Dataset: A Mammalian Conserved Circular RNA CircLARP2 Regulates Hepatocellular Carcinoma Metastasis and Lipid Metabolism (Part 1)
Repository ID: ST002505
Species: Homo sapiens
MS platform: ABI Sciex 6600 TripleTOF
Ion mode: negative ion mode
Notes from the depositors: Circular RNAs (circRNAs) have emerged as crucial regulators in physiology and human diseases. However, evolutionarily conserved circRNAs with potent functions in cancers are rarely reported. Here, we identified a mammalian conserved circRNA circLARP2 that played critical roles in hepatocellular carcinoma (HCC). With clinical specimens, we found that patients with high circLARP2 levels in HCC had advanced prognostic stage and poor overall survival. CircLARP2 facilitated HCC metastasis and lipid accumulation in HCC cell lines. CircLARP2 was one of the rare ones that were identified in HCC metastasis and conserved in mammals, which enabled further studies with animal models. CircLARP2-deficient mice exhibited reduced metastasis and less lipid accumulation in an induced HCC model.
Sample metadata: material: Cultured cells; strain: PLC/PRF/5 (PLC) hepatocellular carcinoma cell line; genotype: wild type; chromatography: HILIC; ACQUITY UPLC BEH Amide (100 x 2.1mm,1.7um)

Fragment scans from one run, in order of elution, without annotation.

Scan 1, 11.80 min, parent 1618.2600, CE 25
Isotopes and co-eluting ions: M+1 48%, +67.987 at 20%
(78.958, 5)
(168.043, 15)
(255.233, 8)
(265.638, 5)
(281.250, 37)
(282.251, 5)
(283.266, 11)
(301.948, 8)
(478.719, 5)
(676.269, 5)
(744.592, 7)
(769.626, 91)
(770.631, 100)
(772.594, 12)
(773.594, 9)
(777.332, 6)
(798.611, 11)
(1468.796, 6)

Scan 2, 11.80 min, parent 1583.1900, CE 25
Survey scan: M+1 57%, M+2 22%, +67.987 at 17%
(140.011, 5)
(217.852, 5)
(279.235, 6)
(281.250, 12)
(283.265, 46)
(284.268, 9)
(301.888, 5)
(305.250, 100)
(306.253, 30)
(331.268, 14)
(332.273, 5)
(480.313, 8)
(529.189, 5)
(629.034, 5)
(726.545, 9)
(768.557, 31)
(769.555, 24)
(795.580, 8)

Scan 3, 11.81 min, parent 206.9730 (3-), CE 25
(118.993, 9)
(162.983, 100)
(206.973, 58)

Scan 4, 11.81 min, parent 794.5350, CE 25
(140.012, 4)
(196.038, 3)
(279.234, 12)
(281.250, 11)
(283.265, 40)
(287.275, 2)
(305.250, 31)
(307.266, 5)
(309.281, 11)
(331.266, 100)
(462.300, 2)
(480.314, 6)
(726.551, 7)

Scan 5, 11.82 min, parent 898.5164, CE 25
(83.078, 4)
(97.088, 4)
(112.985, 100)
(199.063, 4)
(283.266, 5)
(285.773, 4)
(298.004, 11)
(305.251, 12)
(350.208, 4)
(435.204, 9)
(564.265, 18)
(586.261, 5)
(770.625, 6)
(898.514, 36)

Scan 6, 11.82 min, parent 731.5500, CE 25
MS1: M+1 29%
(253.218, 10)
(254.220, 8)
(255.234, 59)
(256.238, 31)
(267.234, 30)
(268.238, 13)
(269.251, 9)
(280.804, 8)
(281.250, 100)
(282.253, 82)
(283.264, 11)
(351.981, 8)

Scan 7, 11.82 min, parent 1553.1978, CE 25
(80.675, 5)
(100.770, 5)
(128.993, 5)
(281.250, 9)
(283.264, 30)
(305.249, 100)
(480.316, 6)
(592.445, 6)
(768.559, 42)
(1003.999, 7)
(1524.967, 6)

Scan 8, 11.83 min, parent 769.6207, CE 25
(78.958, 15)
(140.011, 6)
(168.043, 33)
(196.038, 4)
(283.265, 38)
(284.269, 27)
(305.250, 100)
(306.253, 86)
(480.311, 4)
(481.316, 6)

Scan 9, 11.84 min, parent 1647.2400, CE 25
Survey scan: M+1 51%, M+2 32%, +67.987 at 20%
(127.774, 6)
(168.042, 9)
(217.846, 7)
(255.234, 14)
(281.250, 100)
(282.254, 22)
(283.265, 21)
(305.250, 20)
(309.282, 16)
(335.299, 10)
(392.062, 7)
(768.556, 12)
(772.589, 23)
(773.589, 24)
(797.626, 7)
(798.608, 24)
(799.609, 21)
(1518.486, 7)

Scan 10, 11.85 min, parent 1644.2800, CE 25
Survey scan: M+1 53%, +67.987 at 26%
(78.958, 12)
(86.597, 8)
(91.956, 9)
(167.164, 9)
(168.043, 25)
(281.250, 25)
(283.265, 13)
(301.947, 22)
(454.837, 9)
(647.425, 11)
(769.632, 54)
(770.633, 52)
(795.643, 100)
(796.648, 86)

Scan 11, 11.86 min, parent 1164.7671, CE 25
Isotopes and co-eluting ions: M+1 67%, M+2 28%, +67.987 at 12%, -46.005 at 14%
(85.029, 9)
(87.008, 12)
(89.024, 72)
(101.024, 70)
(113.024, 39)
(119.034, 31)
(131.035, 11)
(143.034, 43)
(161.045, 75)
(179.056, 100)
(213.800, 14)
(221.067, 51)
(263.077, 28)
(351.329, 6)
(632.598, 24)
(794.657, 38)
(956.707, 7)
(1118.760, 100)

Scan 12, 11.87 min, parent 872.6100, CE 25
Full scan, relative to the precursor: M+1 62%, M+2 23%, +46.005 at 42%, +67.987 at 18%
(112.985, 100)
(356.270, 7)
(521.950, 4)
(721.611, 4)
(804.593, 8)

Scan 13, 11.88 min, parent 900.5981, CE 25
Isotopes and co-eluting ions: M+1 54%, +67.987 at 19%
(112.985, 100)

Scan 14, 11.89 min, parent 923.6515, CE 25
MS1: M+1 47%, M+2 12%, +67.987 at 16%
(95.066, 2)
(112.985, 100)
(795.644, 11)

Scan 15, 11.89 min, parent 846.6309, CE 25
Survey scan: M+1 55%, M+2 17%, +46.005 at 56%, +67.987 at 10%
(77.109, 3)
(112.985, 9)
(136.014, 3)
(168.043, 4)
(182.851, 3)
(217.843, 3)
(224.071, 3)
(255.232, 3)
(269.250, 100)
(281.250, 27)
(297.280, 10)
(309.281, 61)
(329.247, 4)
(330.254, 3)
(357.281, 21)
(778.566, 6)
(786.606, 45)
(796.642, 11)

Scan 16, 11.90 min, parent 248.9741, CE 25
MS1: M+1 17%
(112.985, 9)
(207.196, 1)
(230.832, 1)
(248.974, 100)

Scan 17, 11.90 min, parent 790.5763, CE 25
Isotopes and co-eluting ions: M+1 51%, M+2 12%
(253.219, 6)
(255.234, 49)
(267.235, 5)
(269.251, 4)
(281.250, 57)
(283.265, 5)
(285.260, 4)
(313.291, 3)
(327.236, 7)
(329.250, 43)
(343.267, 4)
(357.281, 100)
(432.294, 4)
(450.303, 12)
(466.331, 3)
(478.335, 5)
(730.577, 44)
(790.580, 29)

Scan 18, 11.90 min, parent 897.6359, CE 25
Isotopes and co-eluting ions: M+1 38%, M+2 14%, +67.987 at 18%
(112.985, 100)
(171.906, 4)
(194.112, 4)
(301.943, 8)
(618.077, 4)
(769.620, 7)

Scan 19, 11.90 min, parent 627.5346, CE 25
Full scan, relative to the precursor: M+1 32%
(83.273, 90)
(92.221, 100)
(97.447, 82)
(99.778, 80)
(284.008, 84)
(349.393, 96)
(387.002, 92)

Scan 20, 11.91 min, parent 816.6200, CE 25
(78.958, 45)
(152.996, 79)
(253.218, 21)
(279.234, 45)
(281.250, 96)
(283.266, 49)
(307.265, 21)
(309.281, 22)
(311.297, 68)
(339.328, 51)
(357.282, 12)
(419.259, 30)
(437.269, 12)
(447.290, 43)
(465.299, 19)
(475.322, 32)
(729.547, 100)
(756.594, 41)

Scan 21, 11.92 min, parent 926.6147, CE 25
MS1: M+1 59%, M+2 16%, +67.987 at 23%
(112.985, 100)
(281.250, 2)
(858.522, 2)

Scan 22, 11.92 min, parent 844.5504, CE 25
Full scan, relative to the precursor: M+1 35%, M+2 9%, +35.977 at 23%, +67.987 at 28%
(78.958, 7)
(152.996, 12)
(231.213, 5)
(281.249, 28)
(285.259, 20)
(295.267, 8)
(301.222, 6)
(305.251, 6)
(306.254, 8)
(327.236, 7)
(329.250, 100)
(337.313, 11)
(338.318, 6)
(446.305, 5)
(464.316, 16)
(757.569, 15)
(776.563, 43)
(784.610, 24)

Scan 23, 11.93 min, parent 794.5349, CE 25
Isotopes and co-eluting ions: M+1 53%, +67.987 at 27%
(100.983, 3)
(140.012, 4)
(170.099, 4)
(279.234, 61)
(281.250, 56)
(283.266, 13)
(303.234, 30)
(305.249, 28)
(307.265, 100)
(309.281, 7)
(311.300, 6)
(321.282, 11)
(331.266, 41)
(436.287, 12)
(462.295, 5)
(464.316, 4)
(726.547, 57)
(744.581, 4)

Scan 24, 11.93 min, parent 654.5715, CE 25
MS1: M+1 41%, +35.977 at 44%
(89.024, 100)
(248.762, 3)
(301.905, 7)
(368.740, 4)
(387.296, 4)
(467.308, 3)
(549.915, 4)
(619.663, 3)
(632.012, 3)

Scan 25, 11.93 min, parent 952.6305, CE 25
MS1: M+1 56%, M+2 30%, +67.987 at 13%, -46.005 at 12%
(112.985, 100)
(123.966, 4)
(182.985, 4)
(342.183, 5)

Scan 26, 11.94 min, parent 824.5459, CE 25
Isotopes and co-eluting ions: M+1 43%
(168.043, 5)
(224.070, 3)
(253.218, 4)
(255.232, 2)
(279.234, 16)
(281.250, 100)
(283.266, 7)
(293.250, 20)
(307.266, 12)
(309.281, 5)
(335.297, 69)
(337.314, 6)
(363.329, 2)
(560.380, 3)
(756.564, 7)

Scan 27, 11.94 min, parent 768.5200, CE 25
(140.011, 4)
(253.218, 3)
(255.234, 3)
(279.234, 3)
(281.249, 14)
(283.265, 36)
(305.250, 100)
(307.265, 3)
(321.282, 3)
(480.314, 5)
(700.535, 5)

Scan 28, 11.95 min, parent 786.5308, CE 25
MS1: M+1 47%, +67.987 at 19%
(78.959, 3)
(80.048, 3)
(140.011, 4)
(168.042, 5)
(255.234, 100)
(269.249, 68)
(281.250, 63)
(283.265, 44)
(288.157, 3)
(297.281, 26)
(309.281, 32)
(404.775, 3)
(411.472, 3)
(480.313, 6)
(522.349, 3)
(623.888, 3)
(699.494, 4)
(718.542, 36)

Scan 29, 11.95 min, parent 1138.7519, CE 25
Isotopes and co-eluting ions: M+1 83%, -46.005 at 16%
(89.024, 70)
(101.023, 56)
(113.024, 46)
(119.035, 40)
(143.035, 57)
(161.046, 64)
(170.092, 35)
(179.057, 100)
(221.066, 38)
(249.785, 46)
(345.979, 49)
(606.588, 43)
(763.312, 38)
(1092.746, 79)

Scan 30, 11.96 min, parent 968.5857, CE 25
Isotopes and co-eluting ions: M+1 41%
(89.023, 20)
(101.024, 15)
(112.985, 100)
(113.024, 11)
(119.034, 15)
(149.000, 11)
(174.956, 11)
(301.906, 14)
(502.903, 12)
(727.663, 12)
(900.527, 28)

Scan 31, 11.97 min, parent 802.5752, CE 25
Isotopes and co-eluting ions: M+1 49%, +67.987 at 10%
(253.218, 12)
(255.235, 6)
(267.235, 8)
(279.234, 6)
(281.250, 100)
(283.265, 20)
(285.259, 5)
(295.265, 7)
(301.901, 8)
(311.276, 10)
(329.250, 11)
(355.266, 91)
(357.282, 4)
(446.305, 4)
(464.318, 18)
(742.569, 15)
(744.557, 15)
(802.570, 32)

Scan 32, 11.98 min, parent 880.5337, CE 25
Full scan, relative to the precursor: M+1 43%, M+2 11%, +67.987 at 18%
(90.936, 2)
(112.985, 8)
(196.038, 3)
(281.250, 100)
(283.265, 34)
(301.954, 3)
(309.282, 4)
(329.250, 9)
(480.314, 4)
(616.973, 2)
(634.460, 2)
(710.717, 2)
(744.557, 60)
(812.543, 5)
(820.640, 4)
(834.525, 4)

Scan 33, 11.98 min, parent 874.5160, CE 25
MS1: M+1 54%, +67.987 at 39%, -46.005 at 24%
(112.985, 3)
(164.928, 2)
(196.038, 5)
(223.964, 2)
(279.992, 8)
(281.250, 36)
(283.264, 9)
(298.002, 22)
(378.663, 2)
(411.208, 16)
(413.226, 6)
(447.186, 3)
(480.305, 3)
(518.255, 3)
(562.248, 15)
(564.263, 32)
(744.564, 2)
(874.517, 100)

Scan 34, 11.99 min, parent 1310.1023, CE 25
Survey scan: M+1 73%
(75.070, 7)
(143.176, 7)
(183.118, 7)
(187.050, 7)
(188.184, 7)
(194.201, 8)
(265.729, 8)
(281.250, 100)
(283.266, 39)
(301.899, 14)
(744.559, 53)
(988.608, 8)
(1032.746, 8)

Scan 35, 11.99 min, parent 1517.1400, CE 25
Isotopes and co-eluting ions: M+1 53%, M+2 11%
(78.958, 3)
(98.103, 2)
(122.379, 2)
(140.011, 4)
(281.249, 100)
(282.253, 36)
(283.266, 20)
(284.268, 4)
(309.281, 28)
(310.283, 10)
(327.919, 3)
(569.188, 3)
(744.552, 14)
(745.562, 13)
(770.577, 14)
(771.576, 15)
(1186.906, 2)
(1507.664, 4)

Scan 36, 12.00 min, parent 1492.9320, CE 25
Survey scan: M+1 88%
(87.008, 37)
(89.024, 4)
(100.040, 6)
(101.024, 9)
(113.024, 6)
(119.034, 4)
(140.011, 4)
(281.249, 100)
(282.253, 70)
(283.263, 41)
(284.269, 23)
(285.272, 6)
(290.089, 65)
(744.559, 15)
(745.562, 29)
(746.565, 23)
(747.565, 10)
(1492.949, 17)

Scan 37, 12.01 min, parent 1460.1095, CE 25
(255.234, 6)
(267.233, 4)
(281.250, 100)
(283.265, 22)
(295.265, 17)
(301.948, 7)
(714.547, 25)
(744.560, 27)

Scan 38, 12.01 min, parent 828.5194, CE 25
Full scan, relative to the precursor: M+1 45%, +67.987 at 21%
(89.024, 8)
(191.988, 5)
(279.235, 10)
(281.250, 100)
(283.266, 31)
(293.250, 7)
(321.281, 10)
(480.313, 7)
(543.191, 5)
(598.810, 6)
(620.597, 11)
(744.558, 24)
(768.587, 12)
(782.649, 15)
(791.884, 6)
(828.529, 6)

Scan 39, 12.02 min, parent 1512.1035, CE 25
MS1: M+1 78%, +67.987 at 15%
(140.011, 3)
(281.250, 100)
(283.265, 31)
(480.312, 3)
(744.558, 30)

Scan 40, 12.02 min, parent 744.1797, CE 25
(140.011, 3)
(281.250, 100)
(283.265, 30)
(480.312, 5)

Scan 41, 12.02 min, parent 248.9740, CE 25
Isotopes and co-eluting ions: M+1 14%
(86.016, 1)
(112.985, 1)
(248.974, 100)

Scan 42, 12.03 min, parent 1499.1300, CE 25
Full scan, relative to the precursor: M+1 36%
(140.011, 8)
(281.250, 100)
(282.254, 18)
(283.265, 33)
(284.270, 9)
(301.947, 14)
(305.249, 63)
(306.253, 20)
(333.283, 21)
(334.283, 13)
(464.320, 7)
(744.552, 30)
(745.565, 18)
(752.564, 19)
(753.567, 23)

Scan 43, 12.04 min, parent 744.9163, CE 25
(140.011, 3)
(281.250, 100)
(282.253, 9)
(283.265, 30)
(284.268, 3)
(480.312, 4)

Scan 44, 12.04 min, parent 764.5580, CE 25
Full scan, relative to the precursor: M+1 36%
(174.075, 3)
(196.184, 3)
(255.233, 22)
(259.243, 8)
(303.234, 100)
(317.249, 6)
(331.264, 5)
(460.321, 3)
(478.330, 14)
(704.563, 8)
(735.865, 3)
(764.562, 14)

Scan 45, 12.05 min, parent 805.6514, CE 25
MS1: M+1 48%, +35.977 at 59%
(78.958, 8)
(168.043, 22)
(255.234, 16)
(256.237, 10)
(267.235, 4)
(268.239, 3)
(281.249, 37)
(281.283, 3)
(282.253, 28)
(355.266, 2)
(359.296, 2)
(360.298, 2)
(745.629, 100)

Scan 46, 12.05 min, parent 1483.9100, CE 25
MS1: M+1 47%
(87.008, 56)
(281.251, 79)
(282.255, 44)
(301.949, 42)
(306.086, 100)
(317.827, 18)
(341.425, 22)
(509.250, 21)
(603.688, 21)
(1483.931, 29)

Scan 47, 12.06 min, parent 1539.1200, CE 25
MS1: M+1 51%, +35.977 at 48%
(187.061, 4)
(197.923, 4)
(281.250, 100)
(282.255, 22)
(283.266, 16)
(309.282, 17)
(362.547, 5)
(370.706, 5)
(744.562, 9)
(745.568, 9)
(770.579, 8)
(771.573, 8)
(1040.586, 5)

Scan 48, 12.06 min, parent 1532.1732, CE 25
(99.480, 2)
(118.603, 2)
(167.269, 2)
(227.737, 2)
(281.250, 100)
(282.253, 14)
(283.266, 34)
(284.268, 4)
(301.837, 3)
(301.988, 2)
(480.314, 5)
(506.748, 2)
(744.560, 34)
(745.565, 13)
(1128.101, 3)

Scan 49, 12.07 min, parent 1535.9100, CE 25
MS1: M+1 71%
(76.918, 22)
(87.008, 71)
(104.449, 21)
(108.044, 19)
(130.648, 24)
(139.346, 23)
(234.961, 19)
(281.248, 60)
(290.089, 100)
(301.947, 44)
(312.071, 27)
(699.031, 25)
(703.391, 22)
(1129.929, 25)
(1467.915, 49)

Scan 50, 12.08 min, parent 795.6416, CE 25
(78.958, 20)
(140.011, 7)
(168.043, 45)
(196.038, 4)
(205.197, 3)
(259.244, 6)
(260.248, 5)
(281.249, 2)
(303.234, 100)
(304.238, 81)
(305.244, 3)
(311.297, 41)
(312.300, 36)
(508.341, 5)
(509.347, 7)
(694.275, 2)
(795.648, 94)

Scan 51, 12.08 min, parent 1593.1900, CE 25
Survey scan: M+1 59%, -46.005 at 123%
(89.273, 7)
(133.456, 7)
(192.691, 6)
(200.213, 6)
(204.839, 6)
(243.894, 6)
(281.250, 100)
(282.253, 21)
(283.265, 22)
(284.267, 8)
(399.088, 7)
(430.014, 6)
(744.561, 22)
(745.563, 13)
(1533.126, 6)

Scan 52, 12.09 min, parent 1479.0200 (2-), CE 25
(91.141, 13)
(110.813, 11)
(166.166, 10)
(179.063, 11)
(270.503, 10)
(281.249, 94)
(282.254, 22)
(283.265, 40)
(290.091, 16)
(467.799, 11)
(685.089, 11)
(744.560, 100)
(745.559, 30)
(1025.546, 11)
(1230.030, 15)
(1467.903, 17)
(1616.670, 13)

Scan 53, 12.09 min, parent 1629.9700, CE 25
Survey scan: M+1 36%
(77.901, 7)
(87.008, 63)
(88.425, 6)
(89.023, 9)
(99.645, 6)
(113.024, 13)
(120.603, 7)
(140.704, 7)
(142.050, 11)
(290.089, 100)
(291.093, 21)
(660.611, 8)
(1543.634, 8)
(1629.987, 11)

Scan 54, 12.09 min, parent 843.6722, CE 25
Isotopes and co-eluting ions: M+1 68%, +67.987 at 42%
(78.958, 9)
(152.996, 4)
(168.043, 22)
(305.249, 3)
(306.254, 2)
(337.312, 2)
(338.316, 2)
(474.310, 2)
(756.562, 5)
(783.642, 100)

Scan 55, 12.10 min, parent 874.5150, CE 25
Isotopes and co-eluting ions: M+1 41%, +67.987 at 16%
(87.067, 2)
(112.985, 3)
(164.926, 3)
(196.037, 3)
(215.074, 2)
(279.992, 8)
(281.250, 36)
(283.265, 13)
(298.002, 21)
(411.208, 18)
(413.227, 5)
(475.665, 3)
(518.258, 4)
(562.248, 21)
(564.262, 34)
(874.515, 100)

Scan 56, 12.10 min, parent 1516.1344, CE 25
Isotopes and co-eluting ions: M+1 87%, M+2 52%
(140.011, 2)
(196.037, 3)
(281.250, 100)
(282.253, 3)
(283.265, 22)
(309.281, 19)
(480.309, 2)
(744.557, 28)
(770.570, 14)

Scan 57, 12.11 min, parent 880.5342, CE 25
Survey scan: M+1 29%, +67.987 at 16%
(105.863, 3)
(112.985, 5)
(148.975, 3)
(187.006, 3)
(239.026, 3)
(281.250, 100)
(283.266, 26)
(284.970, 4)
(475.749, 3)
(480.310, 6)
(581.220, 4)
(662.059, 4)
(744.560, 53)
(804.558, 4)
(812.542, 6)
(834.528, 10)

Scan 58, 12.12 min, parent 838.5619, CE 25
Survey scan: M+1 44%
(196.038, 3)
(253.218, 6)
(281.250, 100)
(283.266, 4)
(303.232, 3)
(307.266, 4)
(309.281, 50)
(334.955, 2)
(717.786, 3)
(770.575, 45)
(838.571, 4)

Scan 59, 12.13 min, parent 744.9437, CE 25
(140.011, 3)
(281.250, 100)
(282.253, 13)
(283.265, 31)
(284.269, 4)
(480.310, 4)

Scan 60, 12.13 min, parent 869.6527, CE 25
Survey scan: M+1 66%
(75.879, 14)
(88.971, 16)
(112.985, 42)
(317.852, 17)
(331.266, 100)
(332.267, 73)
(347.996, 16)
(722.722, 15)
(809.630, 82)

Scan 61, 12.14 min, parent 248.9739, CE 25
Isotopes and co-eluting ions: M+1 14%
(112.985, 4)
(190.910, 1)
(202.786, 1)
(248.974, 100)

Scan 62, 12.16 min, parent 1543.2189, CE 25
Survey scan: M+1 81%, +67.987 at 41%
(83.711, 2)
(140.012, 2)
(145.953, 2)
(172.181, 2)
(196.038, 3)
(253.213, 2)
(271.980, 2)
(281.250, 100)
(282.253, 5)
(283.265, 27)
(307.267, 2)
(309.283, 5)
(388.329, 2)
(480.312, 3)
(744.559, 45)
(745.562, 3)
(1376.423, 3)

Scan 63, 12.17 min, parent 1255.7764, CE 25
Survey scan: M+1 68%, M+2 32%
(96.959, 3)
(97.986, 1)
(232.259, 1)
(301.903, 2)
(384.707, 1)
(1052.696, 2)
(1255.777, 100)

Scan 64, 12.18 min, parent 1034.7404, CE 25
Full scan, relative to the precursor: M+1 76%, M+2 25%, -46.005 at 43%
(83.012, 7)
(89.024, 55)
(97.028, 14)
(101.024, 47)
(113.024, 30)
(119.034, 18)
(143.035, 18)
(149.044, 8)
(161.045, 55)
(179.056, 66)
(221.067, 15)
(420.387, 21)
(493.084, 8)
(664.630, 18)
(808.679, 10)
(988.731, 100)

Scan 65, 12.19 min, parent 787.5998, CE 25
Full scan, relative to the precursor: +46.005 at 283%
(168.043, 16)
(230.223, 9)
(255.234, 32)
(256.237, 13)
(269.250, 10)
(281.250, 100)
(282.253, 51)
(283.268, 32)
(284.268, 21)
(295.265, 67)
(296.268, 53)
(297.281, 22)
(298.285, 9)
(309.281, 11)
(310.286, 14)
(323.297, 13)
(701.516, 11)

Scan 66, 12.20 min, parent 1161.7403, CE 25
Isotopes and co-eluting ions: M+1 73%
(78.958, 26)
(152.995, 100)
(253.218, 29)
(279.234, 21)
(281.251, 21)
(301.945, 19)
(389.212, 11)
(407.222, 27)
(415.229, 14)
(433.238, 11)
(697.484, 16)
(1161.743, 23)

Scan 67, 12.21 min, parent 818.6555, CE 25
(78.958, 5)
(168.043, 15)
(255.234, 5)
(281.250, 63)
(282.253, 58)
(283.256, 21)
(309.281, 11)
(310.284, 10)
(311.288, 5)
(492.349, 2)
(493.350, 5)
(494.356, 4)
(757.612, 6)
(758.619, 100)

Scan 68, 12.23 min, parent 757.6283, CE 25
(78.958, 9)
(168.043, 23)
(281.250, 100)
(282.253, 69)
(309.281, 11)
(310.284, 10)
(475.343, 3)
(492.349, 6)
(493.352, 7)
(757.619, 77)

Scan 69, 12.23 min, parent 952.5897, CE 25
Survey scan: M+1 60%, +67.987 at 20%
(95.893, 2)
(112.985, 100)
(180.973, 9)
(200.941, 2)
(217.846, 2)
(513.935, 3)
(524.106, 3)
(652.149, 3)
(906.588, 3)

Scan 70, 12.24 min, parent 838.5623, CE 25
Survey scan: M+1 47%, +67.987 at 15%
(90.957, 4)
(140.011, 9)
(253.218, 16)
(279.232, 7)
(281.250, 73)
(283.264, 32)
(307.265, 100)
(309.282, 40)
(335.298, 12)
(480.313, 7)
(770.572, 66)
(838.557, 9)

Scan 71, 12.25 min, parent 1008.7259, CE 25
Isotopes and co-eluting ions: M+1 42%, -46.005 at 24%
(89.024, 40)
(101.024, 33)
(112.985, 98)
(113.024, 38)
(161.045, 39)
(179.056, 37)
(220.007, 23)
(301.947, 51)
(330.938, 23)
(393.313, 26)
(729.822, 24)
(851.405, 24)
(878.540, 25)
(962.717, 100)
(973.842, 27)

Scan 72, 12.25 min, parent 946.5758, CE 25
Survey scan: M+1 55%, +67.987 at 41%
(85.021, 3)
(118.966, 5)
(146.961, 31)
(174.956, 100)

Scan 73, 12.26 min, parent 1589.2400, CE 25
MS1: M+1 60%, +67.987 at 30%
(78.958, 4)
(127.434, 4)
(144.549, 4)
(149.765, 4)
(168.044, 4)
(200.330, 3)
(281.214, 5)
(281.250, 100)
(282.254, 25)
(289.773, 4)
(309.283, 4)
(362.785, 4)
(492.347, 8)
(720.625, 4)
(756.594, 44)
(757.612, 72)
(758.631, 4)
(783.639, 5)

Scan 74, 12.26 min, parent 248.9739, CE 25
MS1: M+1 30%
(112.985, 9)
(120.118, 1)
(248.974, 100)
